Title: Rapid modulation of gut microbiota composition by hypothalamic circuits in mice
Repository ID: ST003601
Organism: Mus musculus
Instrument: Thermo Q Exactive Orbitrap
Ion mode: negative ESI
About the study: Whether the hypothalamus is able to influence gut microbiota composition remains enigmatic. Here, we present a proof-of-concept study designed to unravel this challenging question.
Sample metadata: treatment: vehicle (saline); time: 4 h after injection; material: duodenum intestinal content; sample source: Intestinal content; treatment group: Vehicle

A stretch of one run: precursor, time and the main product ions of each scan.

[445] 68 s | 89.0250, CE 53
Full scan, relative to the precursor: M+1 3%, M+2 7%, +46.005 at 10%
72.161 8
72.639 9
73.040 8
75.340 8
89.025 100

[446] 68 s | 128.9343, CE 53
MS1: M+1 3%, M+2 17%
52.191 8
55.316 8
59.167 8
65.778 8
75.384 9
84.944 100
91.992 20
106.914 9
126.266 12

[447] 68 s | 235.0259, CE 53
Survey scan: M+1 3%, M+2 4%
51.947 28
80.966 47
91.989 100
91.995 76
190.062 40

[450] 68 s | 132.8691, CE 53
91.991 48
125.181 20
132.869 100

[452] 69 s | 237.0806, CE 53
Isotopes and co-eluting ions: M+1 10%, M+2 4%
80.966 100
82.865 10
91.990 18
108.089 10

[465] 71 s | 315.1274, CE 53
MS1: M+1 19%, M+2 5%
79.958 69
95.953 100
96.961 35
148.055 10
220.149 10
315.129 20

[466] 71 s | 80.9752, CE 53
50.321 100
52.550 79
55.906 79
63.305 72
74.489 84

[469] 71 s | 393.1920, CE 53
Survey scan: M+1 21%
79.019 46
83.015 32
91.020 100
91.993 55
108.023 53
125.062 62
137.026 46
150.034 53
220.787 25
249.078 100
291.124 55
308.128 35
311.104 24
393.193 87

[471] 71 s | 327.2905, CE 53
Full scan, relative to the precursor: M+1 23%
75.071 25
147.926 30
281.285 79
327.293 100

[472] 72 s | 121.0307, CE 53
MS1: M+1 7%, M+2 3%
83.858 10
91.988 13
91.993 24
94.154 10
112.740 10
121.031 100

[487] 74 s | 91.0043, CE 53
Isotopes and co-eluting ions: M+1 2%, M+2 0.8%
50.954 80
52.407 85
52.571 80
55.524 74
55.795 85
59.280 89
61.517 100

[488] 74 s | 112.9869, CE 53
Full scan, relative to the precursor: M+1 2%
68.996 100
112.987 3

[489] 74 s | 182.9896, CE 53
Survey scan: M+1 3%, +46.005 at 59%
68.996 100
112.987 29

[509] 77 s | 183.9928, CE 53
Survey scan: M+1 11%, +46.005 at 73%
68.996 100
69.999 44
112.987 10
113.990 19

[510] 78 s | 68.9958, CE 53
51.781 86
54.772 98
56.241 92
57.055 91
59.884 83
60.106 98
60.939 100
61.920 91
62.165 91
62.424 91
62.910 92
65.121 89
65.257 92
67.265 85

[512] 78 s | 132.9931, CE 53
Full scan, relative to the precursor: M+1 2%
68.996 100
91.993 17
112.987 23

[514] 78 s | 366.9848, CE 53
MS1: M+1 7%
68.996 100
83.949 5
91.990 13
112.987 20

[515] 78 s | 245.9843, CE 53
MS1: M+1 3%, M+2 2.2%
61.988 100
91.988 8
91.994 10
164.974 4

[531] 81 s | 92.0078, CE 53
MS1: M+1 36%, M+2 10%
54.825 86
68.030 93
76.575 100

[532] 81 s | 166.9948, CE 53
52.036 14
53.510 12
65.999 16
68.996 100
76.464 17

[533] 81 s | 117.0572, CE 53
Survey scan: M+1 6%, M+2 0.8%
71.050 84
117.057 100

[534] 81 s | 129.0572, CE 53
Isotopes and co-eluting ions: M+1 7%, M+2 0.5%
80.081 8
84.944 14
91.993 12
129.058 100

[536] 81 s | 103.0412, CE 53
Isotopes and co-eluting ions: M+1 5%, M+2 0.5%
57.034 100
85.030 4
91.992 3
103.041 98

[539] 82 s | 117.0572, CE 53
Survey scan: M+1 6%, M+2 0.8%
66.010 22
71.050 31
72.054 100
91.990 31
100.138 26

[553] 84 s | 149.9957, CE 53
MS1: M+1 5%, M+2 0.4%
56.556 19
65.518 18
88.354 21
91.993 67
106.006 46
142.770 21
149.996 100

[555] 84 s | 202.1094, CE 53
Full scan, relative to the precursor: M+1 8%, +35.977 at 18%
53.995 6
91.991 10
128.111 8
130.089 18
158.121 20
195.818 9
202.110 100

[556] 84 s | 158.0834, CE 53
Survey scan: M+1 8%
74.025 100
115.881 8
120.036 8
158.084 11

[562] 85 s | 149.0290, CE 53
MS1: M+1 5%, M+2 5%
51.970 79
58.000 82
129.025 90
134.830 100

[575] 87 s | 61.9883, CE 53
61.988 100

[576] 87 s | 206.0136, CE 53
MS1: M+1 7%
69.991 23
75.107 23
91.993 100
101.078 24

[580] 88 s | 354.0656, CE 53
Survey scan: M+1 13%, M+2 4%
91.989 5
144.047 29
145.055 8
158.062 7
160.042 3
173.049 17
174.057 20
184.042 4
186.057 100
187.064 12
188.036 5
230.119 72
274.108 11
354.066 29

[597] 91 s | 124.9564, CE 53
79.958 12
89.025 6
91.991 9
96.961 100
124.956 4

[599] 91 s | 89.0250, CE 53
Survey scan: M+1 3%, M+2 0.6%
71.014 3
87.009 2
89.025 100

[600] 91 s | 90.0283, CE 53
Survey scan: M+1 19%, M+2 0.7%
72.017 4
88.013 2
90.029 100

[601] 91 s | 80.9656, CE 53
63.963 1
80.966 100

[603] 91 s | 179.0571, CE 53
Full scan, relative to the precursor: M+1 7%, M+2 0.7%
89.025 100

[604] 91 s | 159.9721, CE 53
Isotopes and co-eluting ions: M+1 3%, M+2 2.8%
52.019 100
79.958 5
91.990 4
96.010 12

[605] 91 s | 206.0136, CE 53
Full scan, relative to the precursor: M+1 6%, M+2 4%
80.966 100
81.965 11

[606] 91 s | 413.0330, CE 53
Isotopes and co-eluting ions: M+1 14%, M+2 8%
80.966 100
206.014 5

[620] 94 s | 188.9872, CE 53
79.958 12
91.989 38
99.927 35
100.935 24
108.023 24
109.031 100
115.922 67
188.987 17

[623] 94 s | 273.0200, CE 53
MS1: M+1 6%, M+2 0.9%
68.996 100
89.025 33
112.987 23
182.990 4

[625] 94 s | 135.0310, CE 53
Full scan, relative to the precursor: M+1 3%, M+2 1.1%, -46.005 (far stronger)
89.025 100

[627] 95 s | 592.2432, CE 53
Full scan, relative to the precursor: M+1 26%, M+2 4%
80.966 100

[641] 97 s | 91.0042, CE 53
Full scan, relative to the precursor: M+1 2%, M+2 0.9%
50.315 78
51.181 78
51.189 98
62.398 92
62.435 82
77.013 100
83.657 92

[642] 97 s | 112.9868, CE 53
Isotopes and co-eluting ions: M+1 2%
68.996 100
112.987 4

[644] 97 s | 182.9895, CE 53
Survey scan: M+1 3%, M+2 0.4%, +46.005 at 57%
68.996 100
112.987 26

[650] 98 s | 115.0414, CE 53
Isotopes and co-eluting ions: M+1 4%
52.497 61
52.722 49
62.832 69
66.612 54
68.996 100
97.797 69
115.042 70

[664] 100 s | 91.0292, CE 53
55.193 13
58.249 14
64.976 15
69.726 13
88.155 14
91.030 100

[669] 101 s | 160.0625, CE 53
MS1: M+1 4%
88.041 85
91.990 100
91.996 33
92.009 32
117.014 37
154.889 34
160.063 100

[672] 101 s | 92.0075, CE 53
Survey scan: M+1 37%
52.058 90
53.332 79
54.995 79
56.360 75
57.940 81
61.206 95
87.682 100

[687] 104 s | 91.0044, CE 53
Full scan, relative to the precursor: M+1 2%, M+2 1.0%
52.221 75
63.674 100

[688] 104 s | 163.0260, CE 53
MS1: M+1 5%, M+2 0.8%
58.148 50
91.989 100
111.691 58
120.683 68
148.395 54

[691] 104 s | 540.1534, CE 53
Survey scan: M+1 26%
65.040 10
67.019 4
79.958 54
80.966 4
91.056 18
91.991 3
93.035 65
119.052 100
121.031 99
135.047 16
241.088 25
321.044 29

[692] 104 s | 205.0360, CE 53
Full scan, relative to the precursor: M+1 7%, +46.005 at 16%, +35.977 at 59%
59.014 51
68.998 29
71.014 38
72.994 100
78.053 33
91.094 30
91.992 80
186.092 33

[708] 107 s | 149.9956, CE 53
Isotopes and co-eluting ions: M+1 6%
71.015 18
72.899 21
91.993 25
106.006 45
140.088 20
149.996 100

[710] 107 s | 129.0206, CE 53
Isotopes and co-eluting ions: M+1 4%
54.931 11
84.943 61
85.030 100
91.991 18
129.020 17

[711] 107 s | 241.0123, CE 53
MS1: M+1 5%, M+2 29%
54.588 16
55.154 15
61.826 22
91.991 100
93.928 17
111.894 20

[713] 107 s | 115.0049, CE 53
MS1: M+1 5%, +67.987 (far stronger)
71.014 100
74.982 6
85.956 5
91.989 7
115.005 11

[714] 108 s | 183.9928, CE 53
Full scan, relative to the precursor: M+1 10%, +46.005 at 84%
65.088 8
68.996 100
69.999 55
91.992 30
113.990 19

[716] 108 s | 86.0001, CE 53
50.815 8
51.197 7
52.691 7
60.059 7
67.601 7
71.131 7
76.451 9
77.700 7
86.000 100
